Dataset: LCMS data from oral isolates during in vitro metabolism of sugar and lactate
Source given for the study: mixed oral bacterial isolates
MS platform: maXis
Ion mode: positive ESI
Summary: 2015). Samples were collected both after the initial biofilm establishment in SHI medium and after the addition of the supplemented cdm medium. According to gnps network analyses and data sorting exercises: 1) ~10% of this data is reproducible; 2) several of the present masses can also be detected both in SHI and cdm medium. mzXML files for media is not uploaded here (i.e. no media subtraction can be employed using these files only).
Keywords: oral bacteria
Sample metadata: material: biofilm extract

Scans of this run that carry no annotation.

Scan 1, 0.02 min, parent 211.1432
96.0795 / 8
98.8941 / 10
105.0687 / 10
105.9324 / 9
112.0269 / 11
114.0964 / 13
115.9512 / 11
116.9445 / 11
117.9333 / 9
122.9885 / 12
126.0787 / 10
127.0897 / 11
131.0032 / 12
135.0199 / 8
138.1275 / 9
145.9702 / 10
146.9349 / 8
149.0100 / 12
152.9595 / 9
153.0677 / 11
154.0719 / 18
155.1530 / 12
161.9437 / 10
166.1192 / 10
166.9864 / 14
167.1559 / 9
168.9858 / 13
172.9759 / 8
183.1490 / 9
185.0713 / 12
192.9420 / 9
194.9444 / 14
196.1278 / 11
207.1387 / 12
209.0659 / 13
211.1440 / 100

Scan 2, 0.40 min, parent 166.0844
93.0708 / 17
94.0695 / 14
98.9891 / 10
102.9522 / 9
103.0541 / 23
104.0544 / 9
109.1007 / 12
113.0119 / 14
113.9417 / 14
116.9683 / 12
119.0306 / 10
120.0390 / 13
120.0802 / 100
121.0334 / 10
123.0614 / 9
124.0868 / 12
126.9688 / 9
128.9906 / 12
130.9647 / 8
130.9852 / 15
131.0329 / 10
131.9516 / 35
132.0110 / 10
132.0475 / 8
134.1023 / 9
140.9465 / 8
141.1044 / 9
146.9953 / 11
148.9735 / 9
149.0269 / 11
149.0463 / 10
149.0705 / 11
150.0584 / 11
153.0310 / 10
162.9904 / 8
164.0965 / 41

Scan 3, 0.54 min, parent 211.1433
90.9453 / 11
98.0616 / 11
104.0465 / 9
114.0561 / 9
114.0876 / 11
118.0716 / 10
125.0696 / 18
126.1301 / 12
128.9905 / 9
131.0010 / 11
132.9009 / 10
135.0778 / 9
135.0986 / 9
139.0201 / 13
140.0957 / 11
151.0591 / 10
154.0507 / 12
154.0778 / 17
161.9438 / 11
167.1277 / 16
174.9993 / 14
183.8132 / 8
184.1584 / 9
185.0416 / 11
187.1188 / 12
187.9301 / 14
189.1338 / 14
192.0639 / 10
192.9697 / 11
193.9956 / 10
194.1368 / 9
195.0769 / 18
195.1172 / 22
203.0478 / 10
209.0861 / 11
211.1422 / 100

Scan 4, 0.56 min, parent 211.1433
99.0880 / 6
105.0300 / 6
114.0540 / 8
114.0943 / 9
123.0878 / 6
127.0853 / 7
131.0033 / 6
135.0455 / 9
138.1262 / 7
139.0342 / 7
144.9585 / 7
145.0087 / 12
145.9703 / 9
149.0122 / 6
155.0888 / 7
156.0384 / 7
156.0757 / 7
157.0209 / 8
166.9993 / 8
167.2075 / 7
168.0259 / 10
170.9972 / 8
174.9840 / 6
175.9985 / 9
178.9460 / 8
181.0958 / 6
182.1353 / 6
183.1515 / 10
191.0223 / 6
191.9741 / 7
192.9723 / 8
193.0057 / 7
194.9398 / 7
195.0750 / 15
209.0344 / 10
211.1427 / 100

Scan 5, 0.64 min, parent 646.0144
177.0656 / 11
186.9558 / 8
207.0217 / 10
311.1923 / 9
368.1324 / 9
369.0331 / 9
370.9680 / 10
386.3870 / 4
415.9623 / 8
416.0353 / 8
422.9325 / 6
434.8882 / 9
470.0383 / 7
475.1638 / 6
480.9622 / 7
494.8332 / 7
495.9659 / 7
497.2374 / 8
509.8302 / 8
513.4590 / 6
517.1866 / 8
527.9476 / 5
538.9071 / 6
565.8499 / 6
631.8700 / 5
632.4998 / 4
644.0092 / 100

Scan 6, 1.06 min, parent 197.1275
100.0759 / 11
114.0582 / 12
114.9431 / 8
125.0719 / 9
125.1163 / 11
126.0766 / 8
130.9646 / 12
131.0022 / 11
136.9534 / 11
149.0123 / 11
150.0234 / 9
151.1065 / 10
153.1032 / 11
154.0710 / 18
158.9222 / 7
158.9649 / 10
162.9903 / 8
166.9813 / 8
168.0774 / 12
169.1315 / 35
170.1300 / 10
170.1560 / 9
172.9577 / 8
175.9879 / 10
176.9740 / 19
177.0020 / 10
178.9779 / 7
180.1046 / 13
180.9995 / 11
181.0918 / 12
181.1333 / 9
194.9445 / 11
194.9896 / 10
195.0187 / 21
195.1131 / 20
197.1263 / 100

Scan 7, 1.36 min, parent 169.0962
94.9760 / 15
98.0558 / 8
99.0564 / 14
103.0389 / 14
106.9951 / 13
111.0404 / 10
120.9862 / 10
121.0846 / 10
125.0256 / 12
130.9647 / 17
130.9990 / 14
131.9494 / 11
133.8285 / 11
141.1060 / 16
142.9598 / 15
143.9670 / 14
148.9662 / 10
150.0504 / 13
151.0529 / 10
151.0749 / 9
152.0783 / 8
153.1024 / 9
154.0730 / 11
167.0712 / 13
167.1162 / 22
169.0966 / 100

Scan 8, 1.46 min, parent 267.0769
92.0577 / 10
103.0651 / 10
115.0731 / 17
118.0327 / 10
123.0127 / 13
129.0695 / 12
130.9964 / 13
139.0693 / 9
152.0683 / 11
166.0859 / 11
169.0065 / 10
169.0944 / 12
171.1323 / 12
178.9592 / 12
190.0371 / 15
198.1039 / 11
203.0364 / 13
203.0789 / 21
203.1186 / 9
204.1174 / 16
205.0327 / 9
207.1359 / 12
209.0318 / 13
216.8872 / 10
221.0319 / 10
221.0869 / 14
222.1071 / 22
225.0160 / 10
226.9675 / 9
234.1266 / 10
237.0135 / 10
244.8784 / 13
249.0814 / 11
249.1436 / 10
251.0992 / 9
267.0785 / 100

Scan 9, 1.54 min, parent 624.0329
247.9306 / 3
289.9452 / 3
290.9277 / 3
310.9993 / 2
329.9503 / 2
331.9562 / 3
351.9568 / 4
371.9563 / 3
393.9649 / 5
394.9761 / 3
411.9821 / 4
413.9766 / 4
414.9779 / 2
415.9679 / 4
416.9582 / 2
417.9552 / 2
434.9585 / 2
455.9881 / 7
475.9887 / 6
476.9932 / 3
477.9922 / 5
478.9801 / 2
540.0008 / 11
558.0137 / 6
622.0279 / 100
624.0344 / 4

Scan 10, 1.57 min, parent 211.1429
84.0569 / 8
98.0597 / 7
102.0704 / 6
106.0656 / 10
114.0574 / 9
115.0242 / 7
117.0242 / 10
117.0694 / 7
128.9861 / 9
138.1280 / 8
144.9729 / 9
146.8917 / 6
153.0501 / 7
154.0749 / 12
155.1526 / 14
163.0057 / 9
166.9557 / 8
166.9840 / 16
167.0996 / 7
167.1228 / 7
167.1536 / 7
172.0022 / 10
177.9874 / 10
179.1137 / 9
181.0920 / 7
184.1485 / 8
193.0014 / 9
193.9487 / 7
194.9466 / 7
195.0716 / 8
195.1165 / 8
196.1281 / 7
203.0253 / 8
209.0000 / 7
209.1308 / 7
211.1427 / 100

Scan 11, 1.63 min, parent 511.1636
166.9865 / 7
171.0597 / 9
172.9551 / 9
176.0539 / 8
177.0550 / 8
179.0498 / 10
194.0982 / 10
195.0104 / 14
195.0743 / 8
203.0741 / 18
203.1527 / 6
212.0893 / 10
212.9530 / 6
214.0161 / 9
251.9664 / 8
259.0365 / 7
267.0768 / 100
268.0841 / 25
269.0760 / 8
301.0502 / 6
319.0547 / 7
319.1008 / 12
324.9800 / 9
331.0141 / 6
331.0466 / 8
335.9258 / 6
343.0020 / 6
354.9260 / 11
361.2836 / 7
391.0314 / 6
413.4968 / 10
424.8931 / 9
502.0364 / 7
504.9314 / 7
508.7759 / 4

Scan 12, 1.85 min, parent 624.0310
73.0004 / 2
125.9888 / 3
227.9612 / 2
228.9785 / 2
271.9300 / 3
289.9371 / 2
311.9485 / 3
324.8758 / 2
329.9573 / 4
331.9478 / 4
349.9620 / 3
351.9597 / 4
353.9577 / 5
393.9709 / 4
395.9543 / 2
413.9719 / 4
415.9753 / 3
455.9917 / 2
475.9883 / 4
477.9836 / 5
478.9801 / 4
540.0043 / 12
541.0088 / 3
558.0092 / 5
621.3942 / 2
622.0289 / 100
624.0327 / 3

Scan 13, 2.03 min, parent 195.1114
49.0677 / 8
85.9409 / 7
98.0604 / 19
98.9554 / 7
100.9928 / 7
113.9605 / 7
117.0671 / 9
122.9444 / 8
124.0359 / 11
131.0017 / 33
133.0385 / 9
141.1352 / 12
144.9704 / 7
148.1132 / 11
148.9709 / 7
149.0164 / 8
149.9479 / 6
150.0624 / 9
151.9826 / 7
152.1665 / 8
154.0778 / 6
156.9286 / 8
158.9147 / 8
166.9864 / 8
169.1319 / 10
174.9792 / 10
175.9430 / 10
176.0432 / 6
176.9792 / 12
179.0098 / 8
179.0843 / 8
180.8925 / 6
181.0155 / 7
191.0167 / 10
193.0166 / 10
195.1118 / 100

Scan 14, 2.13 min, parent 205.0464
96.9350 / 13
99.9686 / 12
105.0688 / 14
107.0464 / 13
109.0652 / 12
114.0370 / 16
115.0533 / 12
116.9704 / 19
117.0603 / 14
118.0090 / 13
118.0646 / 41
119.0479 / 13
124.0845 / 13
132.0790 / 24
136.0732 / 12
139.9875 / 13
143.0694 / 35
144.0432 / 16
144.0781 / 21
146.0590 / 38
147.0603 / 21
156.1353 / 12
159.9691 / 12
160.0797 / 15
163.9766 / 17
169.0840 / 20
175.9800 / 13
182.9949 / 14
183.0729 / 14
186.0891 / 13
186.9911 / 13
187.0836 / 13
188.0706 / 100
189.0695 / 14
197.0060 / 16
205.0462 / 13

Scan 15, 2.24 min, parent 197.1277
98.0419 / 8
98.0619 / 11
112.9885 / 12
113.0035 / 11
117.9312 / 9
124.1238 / 12
129.0379 / 14
131.0000 / 14
133.0476 / 9
133.0843 / 9
135.0616 / 9
137.0208 / 10
149.0088 / 12
152.1002 / 8
153.0643 / 17
154.0739 / 10
154.9803 / 9
156.0657 / 12
158.9698 / 8
161.1226 / 9
163.0664 / 10
169.1338 / 12
169.1564 / 9
170.1404 / 13
171.1349 / 10
175.9878 / 7
176.9771 / 8
177.9289 / 8
178.0482 / 9
180.0699 / 7
181.0824 / 10
186.9203 / 9
195.0117 / 8
195.1022 / 11
195.1198 / 12
197.1273 / 100

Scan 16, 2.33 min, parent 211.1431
114.0943 / 10
117.9593 / 10
119.0587 / 10
125.9383 / 9
128.9906 / 11
131.0011 / 8
138.1303 / 15
151.9729 / 8
152.0072 / 11
153.0654 / 8
154.0727 / 14
154.0976 / 10
163.0005 / 11
163.9206 / 12
166.1194 / 8
168.1548 / 8
169.0893 / 8
175.1003 / 8
177.0523 / 11
177.1211 / 10
181.1306 / 12
181.9905 / 10
183.1132 / 11
183.1501 / 22
186.9290 / 10
187.9465 / 15
190.9536 / 9
192.9422 / 8
194.0022 / 12
194.1109 / 11
194.9404 / 9
195.0548 / 8
207.1504 / 11
209.0842 / 10
209.1293 / 13
211.1434 / 100

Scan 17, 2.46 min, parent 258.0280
91.0534 / 24
96.0393 / 22
98.0589 / 25
102.0625 / 21
107.0493 / 68
113.0706 / 21
114.0518 / 20
119.0471 / 25
122.0951 / 18
125.0719 / 21
127.0830 / 24
133.0866 / 19
136.0734 / 100
143.1070 / 27
153.0657 / 43
154.0742 / 41
155.0756 / 28
160.0269 / 18
167.0712 / 31
174.0522 / 31
177.1158 / 20
185.9676 / 17
194.0122 / 25
196.0361 / 20
197.0087 / 29
197.1285 / 70
198.1292 / 37
202.8524 / 23
218.9356 / 19
228.0050 / 24
230.0447 / 18
233.1272 / 67
238.1319 / 22
240.1671 / 22
244.0180 / 27
258.0320 / 43

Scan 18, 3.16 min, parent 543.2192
155.0021 / 9
176.9121 / 9
194.0094 / 12
199.8566 / 13
210.9039 / 10
250.0796 / 12
261.0752 / 14
275.0271 / 12
277.0253 / 16
280.0278 / 11
283.1047 / 100
283.1599 / 17
284.1097 / 42
286.9395 / 9
314.0568 / 11
318.0823 / 11
335.0516 / 10
335.0875 / 17
336.0968 / 10
337.1691 / 10
342.0526 / 12
345.0796 / 10
345.1996 / 11
348.1200 / 10
363.0935 / 29
367.0649 / 10
375.0144 / 10
399.0837 / 13
403.4842 / 13
407.0138 / 13
411.9497 / 9
427.1935 / 11
443.1686 / 11
481.0839 / 9
497.1927 / 13
504.0688 / 9

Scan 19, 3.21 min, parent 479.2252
130.9987 / 12
133.0181 / 10
138.0677 / 8
164.9300 / 10
190.0865 / 9
200.0675 / 9
219.0650 / 9
221.0763 / 10
225.0608 / 10
231.0650 / 12
235.0711 / 9
237.1115 / 9
239.0409 / 8
251.0836 / 9
253.1005 / 10
256.0376 / 9
273.0658 / 11
280.9724 / 9
281.0568 / 10
283.1042 / 100
284.1112 / 36
285.1374 / 10
299.1010 / 12
300.1024 / 10
301.0510 / 17
317.0995 / 18
357.2893 / 8
364.2254 / 10
375.0992 / 9
379.0715 / 8
399.0601 / 11
405.1952 / 9
416.2095 / 9
454.0486 / 10
461.2357 / 10
464.1049 / 11

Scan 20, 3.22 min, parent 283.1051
107.0649 / 7
109.0466 / 6
124.0512 / 6
128.0012 / 6
131.0078 / 7
131.0305 / 7
138.0116 / 7
138.0957 / 9
139.9192 / 7
140.0368 / 6
144.0264 / 7
149.0052 / 6
157.0108 / 5
160.9813 / 6
162.9725 / 6
164.9606 / 6
168.0155 / 10
179.1401 / 6
188.0363 / 6
193.1520 / 5
194.0011 / 5
197.1267 / 8
208.9567 / 5
213.1093 / 5
240.0161 / 6
241.1025 / 8
246.0001 / 5
246.0250 / 7
258.0358 / 6
263.0802 / 9
263.9224 / 6
266.0777 / 5
271.0687 / 5
281.0966 / 6
281.1700 / 5
283.1030 / 100

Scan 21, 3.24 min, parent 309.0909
67.9986 / 13
108.0489 / 11
113.0646 / 10
120.0084 / 14
133.0132 / 10
137.0581 / 10
137.0790 / 10
147.0434 / 12
156.0761 / 11
159.0387 / 21
174.0233 / 10
175.1081 / 13
177.0513 / 14
182.0253 / 12
184.1071 / 12
194.0399 / 10
211.0915 / 11
225.0160 / 15
226.1117 / 12
230.0266 / 11
235.0939 / 17
236.0901 / 12
237.1072 / 100
238.1167 / 10
245.9533 / 15
247.0582 / 13
258.1029 / 13
259.1707 / 11
261.1394 / 10
262.0397 / 11
262.9385 / 14
270.2380 / 10
283.0465 / 12
292.1691 / 16
306.9980 / 14
309.0903 / 12

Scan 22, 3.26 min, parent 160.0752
97.9691 / 8
107.0484 / 11
111.9491 / 10
113.9648 / 12
114.9601 / 12
115.0582 / 8
115.9620 / 10
116.9746 / 8
117.0585 / 8
117.9614 / 8
128.0552 / 9
130.0636 / 28
131.0660 / 9
133.0384 / 10
140.9487 / 10
143.9548 / 9
143.9930 / 10
144.0431 / 9
144.1004 / 8
158.0602 / 10
158.1516 / 9
160.0740 / 100

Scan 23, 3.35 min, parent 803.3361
193.0056 / 11
237.1114 / 11
249.0683 / 9
262.1169 / 12
283.0230 / 8
283.1037 / 100
284.1093 / 25
285.1094 / 14
301.1121 / 8
325.0765 / 9
335.0825 / 9
336.0931 / 12
343.0827 / 10
345.0777 / 8
363.0884 / 8
384.1040 / 12
387.0356 / 9
394.1507 / 9
414.1961 / 9
472.9905 / 9
491.1912 / 9
513.8911 / 14
519.9703 / 8
525.6566 / 8
539.2574 / 11
545.2569 / 10
547.1246 / 18
547.2269 / 11
572.0231 / 9
579.1246 / 15
606.1858 / 11
621.8998 / 12
627.1758 / 8
627.6240 / 8
711.2159 / 12
712.0538 / 8

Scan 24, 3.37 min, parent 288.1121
112.0501 / 12
112.9864 / 13
122.0665 / 11
130.0629 / 12
137.0977 / 13
141.0219 / 12
144.0646 / 12
157.0910 / 14
161.0772 / 12
167.0198 / 14
169.9252 / 12
195.0381 / 13
197.1185 / 32
197.1519 / 13
198.0704 / 15
198.1235 / 12
200.0843 / 13
211.0482 / 14
215.0554 / 12
215.1250 / 32
216.1256 / 16
227.1345 / 22
229.1075 / 15
240.0838 / 18
243.1203 / 100
243.1616 / 11
244.1213 / 12
252.0451 / 13
252.1051 / 11
257.1042 / 13
261.1253 / 13
267.1294 / 13
269.0987 / 11
271.2029 / 12
280.0610 / 12
283.9100 / 16

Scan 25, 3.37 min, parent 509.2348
168.0722 / 9
196.0137 / 8
197.1286 / 7
213.0253 / 7
227.1277 / 9
238.1196 / 8
244.1311 / 7
247.1270 / 7
249.0370 / 8
249.1242 / 8
251.0822 / 30
261.1137 / 11
278.1447 / 9
280.0178 / 10
280.0743 / 10
281.0733 / 7
281.1000 / 8
283.1049 / 100
283.3542 / 8
284.1074 / 28
286.9192 / 10
301.0768 / 17
313.0113 / 8
317.1292 / 7
319.0757 / 7
331.2200 / 9
336.0749 / 9
345.0408 / 8
362.1227 / 9
364.0280 / 8
387.1334 / 9
426.0204 / 7
430.9997 / 10
454.0524 / 7
485.0599 / 8
507.2610 / 7

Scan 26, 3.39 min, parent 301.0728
94.0309 / 8
117.9615 / 6
128.0440 / 7
130.0671 / 11
133.0866 / 7
134.0723 / 7
140.0627 / 8
151.1187 / 6
154.0877 / 7
158.0239 / 7
160.1627 / 11
165.0909 / 7
167.1098 / 8
169.0505 / 8
182.0736 / 7
186.8606 / 8
191.1349 / 9
192.0760 / 7
209.0919 / 6
211.1042 / 11
225.0370 / 8
225.0966 / 8
241.0213 / 7
257.0788 / 7
257.2892 / 9
260.9789 / 11
261.1273 / 10
265.1512 / 8
269.0662 / 10
279.0905 / 7
283.1098 / 16
283.1765 / 15
297.3091 / 7
299.0858 / 7
299.1311 / 14
301.0707 / 100

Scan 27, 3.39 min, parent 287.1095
105.0830 / 10
114.0943 / 11
125.0741 / 9
146.9808 / 11
157.0856 / 8
159.0276 / 11
163.0716 / 9
181.0958 / 19
184.0020 / 10
192.0540 / 12
195.0465 / 17
195.0770 / 10
196.0736 / 10
197.1155 / 35
198.1274 / 10
198.8770 / 8
205.0612 / 9
208.1329 / 11
209.1120 / 12
215.1257 / 28
215.1507 / 10
215.2013 / 10
216.1361 / 25
227.1336 / 15
239.0747 / 10
243.1200 / 100
244.1249 / 10
262.1331 / 10
265.0994 / 9
271.9730 / 9
273.0691 / 9
282.0808 / 9
284.1078 / 11
285.2779 / 9
287.1100 / 51

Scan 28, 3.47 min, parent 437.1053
108.0459 / 31
124.0853 / 8
156.0099 / 15
157.0776 / 7
160.1451 / 9
180.0380 / 7
186.0346 / 18
198.0549 / 8
204.0421 / 11
206.0531 / 8
211.1447 / 9
215.1254 / 8
231.9967 / 8
279.0898 / 100
280.0913 / 23
281.1283 / 8
298.0636 / 9
299.0598 / 10
301.0654 / 8
304.0481 / 7
307.0674 / 9
307.0900 / 12
309.0672 / 7
316.0771 / 9
318.0424 / 11
323.0662 / 8
335.0498 / 10
353.0637 / 7
371.0689 / 46
372.0745 / 8
374.1565 / 14
394.0917 / 8
395.1422 / 8
400.1927 / 8
409.2590 / 7
417.0414 / 7

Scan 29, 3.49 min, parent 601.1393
122.0359 / 11
124.0890 / 13
156.0063 / 11
213.1154 / 14
227.0247 / 16
252.1054 / 12
279.0894 / 31
303.1685 / 12
307.0785 / 19
319.0559 / 25
320.0570 / 11
321.1391 / 17
322.0267 / 19
322.1357 / 14
323.0569 / 100
324.0523 / 12
324.0992 / 16
325.0544 / 13
326.1423 / 11
327.0620 / 11
338.0571 / 12
340.8591 / 12
341.0602 / 20
354.0690 / 13
361.0798 / 16
410.1446 / 13
426.1284 / 11
427.0966 / 11
444.1364 / 16
465.0222 / 11
472.1139 / 13
553.1776 / 11
556.9948 / 11
581.1220 / 11
599.1405 / 14
601.1382 / 22

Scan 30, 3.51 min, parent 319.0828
128.0666 / 18
130.0544 / 24
142.0854 / 30
143.0885 / 23
145.9994 / 15
148.0589 / 100
149.0585 / 15
155.0443 / 20
159.0277 / 19
168.0596 / 21
181.0906 / 20
184.0183 / 27
186.0356 / 21
198.0557 / 21
202.9828 / 18
206.0247 / 15
208.9225 / 20
263.1095 / 15
271.0233 / 17
279.0869 / 17
280.0580 / 17
280.0847 / 15
287.0745 / 25
289.1024 / 17
296.0629 / 16
298.0634 / 16
299.0630 / 16
299.0911 / 16
301.0740 / 60
301.1159 / 16
302.0738 / 22
307.0750 / 20
308.0617 / 35
317.0418 / 19
317.1127 / 29
317.1461 / 20

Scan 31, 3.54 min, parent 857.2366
204.0463 / 2
226.0227 / 2
279.0914 / 5
301.0726 / 100
302.0738 / 18
302.1274 / 3
303.0685 / 9
319.0826 / 3
458.1342 / 2
579.1568 / 13
580.1534 / 6
582.1560 / 3
597.1550 / 10
598.1534 / 5
599.1544 / 5
600.1715 / 2
601.1506 / 2

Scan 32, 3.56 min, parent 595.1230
216.0657 / 5
225.0761 / 5
259.1072 / 5
279.0882 / 7
281.0900 / 4
301.0712 / 8
312.3862 / 5
315.1504 / 6
317.0463 / 100
317.1440 / 5
318.0516 / 14
319.0443 / 18
319.1616 / 4
320.0430 / 5
321.1357 / 4
323.0587 / 6
335.0486 / 6
336.0500 / 5
341.0694 / 5
365.0293 / 5
368.0947 / 5
371.0685 / 5
373.1003 / 5
381.0459 / 7
387.0716 / 7
387.3141 / 5
401.0726 / 5
406.0646 / 5
422.0463 / 4
474.0946 / 5
521.1279 / 5
530.0057 / 5
546.1373 / 5
547.1210 / 10
552.1312 / 4
565.1414 / 6

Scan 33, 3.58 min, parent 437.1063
108.0441 / 8
124.0857 / 11
156.0118 / 10
158.0060 / 4
186.0333 / 11
187.0303 / 4
198.0532 / 7
204.0434 / 19
206.0373 / 5
213.1130 / 5
214.1165 / 3
216.0744 / 3
230.0721 / 4
268.9589 / 4
279.0903 / 100
280.0922 / 14
281.0831 / 7
298.0671 / 5
301.0724 / 3
303.0622 / 3
307.0681 / 9
308.0690 / 5
316.0685 / 4
317.0364 / 10
319.1153 / 3
335.0488 / 14
336.0533 / 5
353.0584 / 13
357.0530 / 4
371.0695 / 50
372.0672 / 12
373.0691 / 5
373.1143 / 3
389.0796 / 6
392.1468 / 8
418.9927 / 3

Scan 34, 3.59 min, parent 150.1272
113.9395 / 10
117.0565 / 14
120.0783 / 14
121.8866 / 6
122.0944 / 16
130.9693 / 12
133.0578 / 14
134.0564 / 10
134.0936 / 17
135.1037 / 50
136.1034 / 12
148.1159 / 17
150.1276 / 100

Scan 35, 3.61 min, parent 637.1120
108.0449 / 13
156.0311 / 13
186.0383 / 10
204.0396 / 37
213.1109 / 51
214.1219 / 14
243.0721 / 12
260.0744 / 11
279.0918 / 100
280.0973 / 23
304.0657 / 15
323.0533 / 27
335.0469 / 11
340.1182 / 12
357.1319 / 12
359.1021 / 12
360.0380 / 16
360.1135 / 10
360.1561 / 11
361.0912 / 19
363.0431 / 12
371.0752 / 32
389.0765 / 11
407.0746 / 10
466.0990 / 11
480.1205 / 17
481.1238 / 12
482.1135 / 13
497.7255 / 11
563.1439 / 10
564.4420 / 11
606.0986 / 11
619.3256 / 12
631.1354 / 31
635.1126 / 18
637.1144 / 46

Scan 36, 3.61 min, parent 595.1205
156.0118 / 6
201.0954 / 5
204.0379 / 6
245.9973 / 5
272.9675 / 5
279.0909 / 23
301.0834 / 6
305.0267 / 5
313.0258 / 6
316.1180 / 5
317.0453 / 100
318.0505 / 31
319.0482 / 12
320.0322 / 6
333.0501 / 6
339.7443 / 7
344.0561 / 8
353.0599 / 10
355.0986 / 7
361.0648 / 5
363.0469 / 5
375.0804 / 8
381.0717 / 8
399.0208 / 6
435.3364 / 7
439.0150 / 5
459.0955 / 6
466.5584 / 5
497.0693 / 7
537.5654 / 4
570.9785 / 5
575.2236 / 5
577.0989 / 5
579.2930 / 5
589.5009 / 5
593.2275 / 13

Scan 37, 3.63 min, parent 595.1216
157.0111 / 4
192.0295 / 4
272.1209 / 5
276.0934 / 5
279.0905 / 24
284.1417 / 4
301.0771 / 4
303.0891 / 5
316.1441 / 6
317.0472 / 100
317.1141 / 8
318.0483 / 25
318.1254 / 5
318.1537 / 5
318.9875 / 5
319.0446 / 13
319.1331 / 5
337.0274 / 5
337.1986 / 4
370.0615 / 6
371.0728 / 5
377.0968 / 4
399.0646 / 5
422.8962 / 4
433.0913 / 4
439.1193 / 4
440.1154 / 4
440.1488 / 5
461.1510 / 5
471.0565 / 4
484.0937 / 5
505.2045 / 4
551.1459 / 4
556.2354 / 5
581.1751 / 4
584.6164 / 5

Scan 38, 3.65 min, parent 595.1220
108.8891 / 5
183.1053 / 7
194.9301 / 4
213.1061 / 4
279.0933 / 8
301.0700 / 8
301.1057 / 3
315.0833 / 3
316.0757 / 3
316.9882 / 6
317.0450 / 100
317.1023 / 5
317.2041 / 4
318.0478 / 11
319.0440 / 15
320.0392 / 4
320.0927 / 4
321.9234 / 3
331.4087 / 3
335.0740 / 5
338.0902 / 4
353.0562 / 5
363.0545 / 3
365.0345 / 4
390.1164 / 4
417.2165 / 5
418.0168 / 4
442.1529 / 5
504.1281 / 3
541.2869 / 4
550.0496 / 3
553.1404 / 4
576.2922 / 4
579.1256 / 4
579.2883 / 4
591.7034 / 4

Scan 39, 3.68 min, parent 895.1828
204.0417 / 16
226.0254 / 13
279.0892 / 41
292.0609 / 12
300.0614 / 13
300.8712 / 11
301.0744 / 41
302.0779 / 18
308.0723 / 11
339.0376 / 11
355.0162 / 10
355.0912 / 11
356.0283 / 14
392.1096 / 32
393.1155 / 16
394.1063 / 21
395.1077 / 20
411.1882 / 14
457.0803 / 11
458.0921 / 19
460.0789 / 16
474.0817 / 18
486.8619 / 11
591.0943 / 14
606.1089 / 14
611.0934 / 18
611.1601 / 17
612.1006 / 14
613.0978 / 100
614.0933 / 63
615.0876 / 73
615.2213 / 14
616.0875 / 34
617.0930 / 34
619.1790 / 12
686.0804 / 11

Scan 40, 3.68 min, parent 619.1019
124.0824 / 13
140.0229 / 15
156.0117 / 16
186.0287 / 12
203.0453 / 12
204.0434 / 20
207.9726 / 14
213.1106 / 22
221.0591 / 12
274.1216 / 17
279.0907 / 100
280.0930 / 18
295.0559 / 20
301.0705 / 13
322.1303 / 13
324.0635 / 13
337.1332 / 12
339.1138 / 19
340.1067 / 12
341.1577 / 13
342.0899 / 12
343.0568 / 14
344.0507 / 12
361.0724 / 12
371.0734 / 18
393.9699 / 15
444.1299 / 12
477.9765 / 14
490.1837 / 12
527.1353 / 15
581.1559 / 12
599.1407 / 19
601.1399 / 33
602.1473 / 15
616.1167 / 12
617.0894 / 15
